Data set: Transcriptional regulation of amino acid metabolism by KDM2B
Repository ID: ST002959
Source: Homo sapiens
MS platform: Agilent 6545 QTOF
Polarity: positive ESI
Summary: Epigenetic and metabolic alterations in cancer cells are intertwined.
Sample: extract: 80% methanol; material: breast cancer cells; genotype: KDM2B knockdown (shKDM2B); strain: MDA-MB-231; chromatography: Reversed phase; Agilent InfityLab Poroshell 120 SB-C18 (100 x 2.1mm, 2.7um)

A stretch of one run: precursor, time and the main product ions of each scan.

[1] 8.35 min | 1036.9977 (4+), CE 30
316.1149=100.0
387.1522=68.5
288.1176=17.1
317.1194=12.9
486.2150=10.6
388.1521=9.7
657.2897=7.3
1210.5864=5.9
1552.2493=5.7
1503.2666=5.0
1153.5590=5.0
1017.0649=4.7
369.1448=4.7
1209.9475=4.6
1315.6385=4.5
1181.5953=4.4
1564.7371=4.2
640.2704=4.2
1488.7238=4.1
1353.5996=4.0
1266.6313=4.0
1177.5608=4.0
1002.5179=3.9
1564.2675=3.9
702.2938=3.8
1209.5884=3.7
1753.7804=3.7
1710.7723=3.7

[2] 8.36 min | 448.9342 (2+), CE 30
140.1438=100.0
757.7365=24.1
645.6088=21.4
758.7227=9.4
646.6034=8.6
141.1467=8.2
618.5876=6.1
506.4661=6.1
169.0868=5.6
448.9341=4.4
783.7421=4.1
392.8733=3.8
784.7419=3.4
272.0627=2.9
71.2873=2.8
759.7316=2.6
84.0819=2.5
644.6104=2.4
183.1024=2.2
85.1017=2.2
114.4281=2.0

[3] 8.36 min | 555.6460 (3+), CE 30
555.6490=100.0
136.0758=83.8
620.3569=81.0
495.6168=67.0
495.9518=64.0
501.6254=34.7
662.9036=34.6
538.8233=32.7
648.7906=30.2
501.2952=30.2
323.7016=29.7
620.8555=29.6
496.2872=29.0
170.4653=27.3
424.2031=27.1
193.3605=25.8
130.7144=25.4
578.8485=25.1
133.1665=23.9

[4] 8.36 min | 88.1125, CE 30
70.0661=100.0
72.9987=9.5
69.0706=4.0
72.0451=3.6
56.0502=3.4
60.0817=2.2
71.0691=2.1

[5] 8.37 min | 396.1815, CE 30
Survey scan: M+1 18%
351.1878=100.0
294.1332=34.8
293.1264=19.5
349.1803=18.4
350.1852=16.4
396.1813=16.4
352.1945=14.0
377.1707=10.8
292.1243=10.7
253.0941=3.6
252.0895=3.6
58.0659=3.5
295.1351=3.5
238.0865=3.4
239.0901=3.4
84.0813=3.1
331.1820=3.0
308.1509=2.9
237.0821=2.7
338.1184=2.1
378.1718=2.0

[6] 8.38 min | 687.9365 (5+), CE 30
316.1153=100.0
393.1761=75.4
919.3819=71.5
790.3383=43.2
984.1683=37.5
912.4675=36.8
984.4905=36.7
387.1533=35.8
912.1277=34.5
1160.0897=32.7
661.2875=32.4
1246.5643=32.1
245.0761=29.1
461.2152=29.1
3231.4297=27.0
1017.5266=26.8
883.8035=25.8
288.1175=25.3
1928.8927=23.1
985.4874=21.9
258.1099=21.8
1110.0873=21.8
298.1060=21.1
1018.4507=20.9
1367.7378=20.4
662.2886=20.2
984.8421=20.1
811.4240=20.0

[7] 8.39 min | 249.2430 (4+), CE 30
140.1439=100.0
464.4183=24.4
576.5457=16.4
358.3426=15.4
302.2795=11.6
141.1469=10.6
358.8454=8.5
465.4249=7.2
577.5471=6.0
603.5643=5.7
490.4371=5.5
602.5667=4.6
302.7826=4.3
245.7204=3.9
351.3001=3.3
84.0812=2.8
157.0495=2.6
161.0965=2.4
359.3482=2.4
315.2908=2.1
491.4366=2.0

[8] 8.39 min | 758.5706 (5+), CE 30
316.1149=100.0
387.1523=53.1
288.1175=23.8
301.1494=20.4
1035.5245=13.6
1091.5552=13.1
317.1199=12.4
943.4278=11.5
1052.8693=10.6
1016.5421=9.9
1002.4877=9.4
814.3915=9.3
797.3599=8.4
1058.2034=8.3
996.1658=8.1
926.4019=8.1
1002.1567=7.8
1058.5299=7.7
1090.8713=7.5
388.1523=7.5
700.3385=7.5
1057.8770=7.3
284.1241=7.1
967.5155=7.1
1172.6323=6.6
1011.4584=6.6
1035.2085=6.5
520.1865=6.3

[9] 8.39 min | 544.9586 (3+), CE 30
602.8293=100.0
624.8509=63.5
638.3389=57.3
157.1335=56.8
638.8440=56.2
737.3961=53.9
588.8295=52.2
1472.8356=52.2
132.1017=52.0
512.7726=50.7
589.3312=49.2
1564.3855=47.0
173.0917=45.6
144.9733=44.1
624.3475=41.6
229.2429=40.5
605.9720=38.2
398.2908=36.7

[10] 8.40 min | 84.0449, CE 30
84.0453=100.0
56.0502=19.3
55.0551=4.3
71.9524=1.0
56.9655=0.6

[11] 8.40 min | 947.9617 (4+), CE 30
316.1147=100.0
387.1517=57.8
288.1165=17.9
1272.5470=14.9
301.1495=13.9
317.1191=13.4
1371.6273=11.1
388.1516=10.5
1014.4531=10.3
943.4273=10.1
1143.5070=9.8
1102.5370=9.8
1336.7065=9.7
1273.5322=9.0
1017.0356=8.1
1144.5140=7.6
814.3866=7.5
1135.8881=7.5
1102.2128=7.5
1372.5891=7.4
1470.6840=7.0
1599.7362=6.9
1096.8746=6.5
1255.5396=6.4
1135.5636=6.3
1336.2001=6.2
944.3964=5.9
700.3347=5.8

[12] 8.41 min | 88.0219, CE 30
70.0661=100.0
69.0706=9.5
72.9987=7.4
56.0507=4.5
60.0817=2.3

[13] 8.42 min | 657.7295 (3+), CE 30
807.4893=100.0
807.9902=91.9
812.4980=64.1
799.9899=53.7
808.4897=46.8
330.2049=46.0
199.1087=44.8
812.9800=42.3
799.4957=42.1
171.1135=40.7
821.4888=38.0
713.9639=35.5
821.9986=34.3
713.4522=33.9
906.5573=27.1
233.1503=26.9
808.9934=25.8
798.9810=25.5
677.9158=24.5
761.9576=21.4
907.0564=21.4
912.0485=21.0
785.4919=20.8
226.1182=20.5
762.4821=20.2
822.4973=19.4
714.4736=18.8
770.9769=17.7

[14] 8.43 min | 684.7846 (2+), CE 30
159.0925=100.0
133.0617=72.5
247.1050=69.2
230.0775=63.0
136.0761=63.0
244.1071=56.5
279.1001=33.1
213.0494=31.9
186.0876=30.0
251.1018=26.8
216.1142=24.2
130.0648=23.9
104.0533=23.5
214.1181=19.5
188.0679=19.4
432.1523=19.1
132.0801=17.1
229.0949=15.5
284.1015=15.4
358.1495=15.2
187.0859=15.0
246.0909=14.9
233.0930=14.7
343.1393=14.3
301.1312=14.2
212.0677=14.0
410.1360=13.8
595.2233=12.1

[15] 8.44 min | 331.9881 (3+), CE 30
140.1438=100.0
715.6721=18.9
603.5621=18.6
427.9150=11.5
371.8505=10.7
716.6897=9.5
141.1471=8.6
428.4108=7.3
604.5632=7.0
169.0868=5.8
372.3475=5.6
742.6876=5.0
741.6923=4.7
464.4189=4.0
98.9845=3.5
576.5461=2.7
629.5762=2.5
84.0812=2.4
490.4363=2.2
428.9163=2.1

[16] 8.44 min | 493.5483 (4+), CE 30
713.4578=100.0
678.4197=90.3
812.9828=77.6
677.9172=76.1
812.4994=72.3
807.9933=66.8
807.4925=65.1
713.9642=56.8
226.1181=52.1
799.4785=50.8
171.1130=48.9
771.9525=46.7
415.2728=45.9
443.2862=43.5
199.1806=42.5
762.9592=40.1
475.9714=39.9
622.4136=37.9
808.4945=36.8
470.6391=35.4
798.4932=35.1
762.4598=34.0
1064.3685=32.2
753.9651=32.1
798.9857=31.7
606.8785=30.7
663.9246=30.7
757.9867=30.5

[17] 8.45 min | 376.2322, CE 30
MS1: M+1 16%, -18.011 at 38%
86.0969=100.0
169.0868=90.4
88.0762=82.9
109.0656=61.0
59.9459=52.7
360.0989=52.5
197.0805=52.0
296.7003=49.3
226.1117=48.3
325.2038=46.9
203.0706=45.3
133.1490=45.3
297.2975=44.2

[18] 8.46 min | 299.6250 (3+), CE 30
140.1439=100.0
506.4673=34.2
618.5900=11.4
323.3040=10.0
141.1468=9.6
507.4750=7.6
645.6068=5.6
323.8069=5.2
393.3444=4.4
367.3305=4.1
619.6036=3.5
379.3687=3.3
646.6019=2.9
89.0604=2.5
133.0864=2.4
237.1482=2.3

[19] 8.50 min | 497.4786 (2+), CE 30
140.1437=100.0
854.8167=29.3
742.6887=20.7
855.8074=16.3
497.4755=10.2
715.6708=8.5
603.5505=7.8
441.4131=7.7
743.6870=7.5
141.1465=6.3
880.8210=4.4
69.8835=4.1
881.8137=4.1
440.9235=3.9
441.9174=2.8
741.6879=2.6
716.6861=2.5
84.0819=2.1

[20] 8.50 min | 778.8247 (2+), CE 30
279.0992=100.0
136.0758=78.2
159.0908=74.8
244.1075=66.7
229.0916=61.8
251.1018=53.0
246.0909=50.4
257.1255=46.4
317.1254=35.1
361.1185=33.3
186.0876=29.6
189.0871=29.2
301.1312=28.7
132.0815=27.3
219.0792=27.2
1509.5890=26.8
202.0834=26.0
253.0949=23.9
578.8618=22.8
550.1987=22.5
310.8410=22.4
587.2202=21.9
357.6807=21.6
558.6050=20.0
168.1606=19.8

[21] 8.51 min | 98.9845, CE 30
98.9844=100.0
71.0498=1.7
83.0861=1.4
55.0551=1.0
70.0661=0.9
81.0706=0.8
54.0437=0.5

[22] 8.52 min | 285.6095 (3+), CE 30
140.1438=100.0
464.4186=28.0
358.3425=11.7
302.2794=10.4
603.5460=10.4
576.5440=10.1
465.4247=8.4
141.1469=8.4
70.9466=5.7
165.0906=4.9
577.5432=4.3
302.7834=4.1
83.0861=3.4
300.6263=3.3
84.0812=3.2
490.6832=3.1
123.1165=3.1
604.5598=3.0
153.0919=2.9
269.1371=2.9
97.7281=2.8
395.4936=2.7
313.6406=2.6
95.0862=2.6
148.1366=2.6
113.0601=2.5
76.1426=2.5
185.3195=2.5

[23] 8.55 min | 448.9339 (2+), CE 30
140.1438=100.0
757.7313=26.5
645.6086=25.3
69.9689=8.7
758.7197=7.6
141.1469=6.4
506.4661=6.3
618.5876=5.3
646.6019=4.8
392.8733=4.6
448.9341=4.2
784.7419=3.1
97.7354=2.7
169.0868=2.7
664.2656=2.7
783.7629=2.2
202.8595=2.1

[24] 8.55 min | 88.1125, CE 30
70.0661=100.0
72.9986=10.4
56.0503=4.0
69.0706=3.5
68.0503=3.1
60.0817=2.3
72.0451=2.3

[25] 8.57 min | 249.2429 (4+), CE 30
140.1439=100.0
464.4181=23.9
358.3426=15.5
576.5464=14.3
141.1470=10.2
302.2799=9.9
358.8448=7.2
603.5617=6.4
465.4158=5.6
302.7833=5.3
577.5491=4.7
490.4392=4.2
602.5681=3.9
245.7216=3.4
351.3018=3.0
84.0812=2.9
161.0965=2.6
371.8504=2.1
246.2228=2.1
325.2816=2.0
359.3482=2.0

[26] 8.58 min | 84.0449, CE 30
84.0453=100.0
56.0506=20.0
55.0551=4.7
71.9524=0.8
56.9659=0.6

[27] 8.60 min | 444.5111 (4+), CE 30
554.9860=100.0
554.6551=80.1
555.3262=75.2
152.0570=68.7
511.9586=67.1
129.1023=66.4
548.9889=63.2
535.6464=59.4
127.0866=58.2
160.0428=50.8
512.2885=47.9
548.6474=45.8
541.3231=38.1
529.9774=36.4
497.6216=36.0
573.3405=34.8
549.6483=32.4
549.3184=32.1
627.3620=29.1
132.1017=28.6
737.4150=27.1
155.0819=26.2
267.0801=25.1
512.6185=24.9
735.9169=23.4
176.0692=23.0
410.2542=23.0
433.0141=22.8

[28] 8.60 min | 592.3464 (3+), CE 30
592.3526=100.0
136.0611=74.4
554.6557=70.8
554.9880=45.7
548.6419=45.2
129.1026=41.5
549.3143=37.4
548.9888=32.8
587.3416=30.2
736.4095=27.7
750.4236=26.5
560.9161=26.0
586.6671=24.8
155.0801=24.2
587.0042=23.2
735.9169=21.7
511.9586=21.1
512.6295=20.7
749.9169=20.3
802.9631=19.8
512.2884=18.5
127.0866=17.8
752.9451=17.8
555.3262=16.9
662.3697=16.1
802.4670=14.8
822.9673=14.7
676.3796=14.1

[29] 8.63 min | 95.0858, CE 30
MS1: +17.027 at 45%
95.0860=100.0
67.0551=54.6
55.0551=15.8
93.0706=9.7
81.9500=7.3

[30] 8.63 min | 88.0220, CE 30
70.0661=100.0
72.9987=9.7
69.0706=6.5
56.0506=3.1
68.0503=2.5
60.0817=2.1
